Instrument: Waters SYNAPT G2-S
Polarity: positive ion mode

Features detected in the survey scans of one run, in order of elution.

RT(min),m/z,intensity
24.13,537.166,5.0e2
24.21,376.356,3.3e2
24.27,836.234,6.9e2
24.27,500.480,3.5e2
24.28,341.015,5.0e2
24.28,240.233,3.7e2
24.28,242.983,3.4e2
24.30,803.236,3.6e2
24.32,706.128,1.0e3
24.32,503.106,3.3e2
24.35,182.190,4.1e2
24.37,415.035,4.0e2
24.39,133.064,3.9e2
24.40,130.159,3.2e2
24.44,402.410,4.5e2
24.45,835.236,1.4e3
24.45,144.033,7.0e2
24.45,209.172,3.4e2
24.48,763.218,3.3e2
24.52,782.144,5.3e2
24.59,708.122,4.5e2
24.59,209.169,3.7e2
24.62,227.009,4.4e2
24.71,528.510,4.3e2
24.77,516.544,4.5e2
24.84,802.248,4.9e2
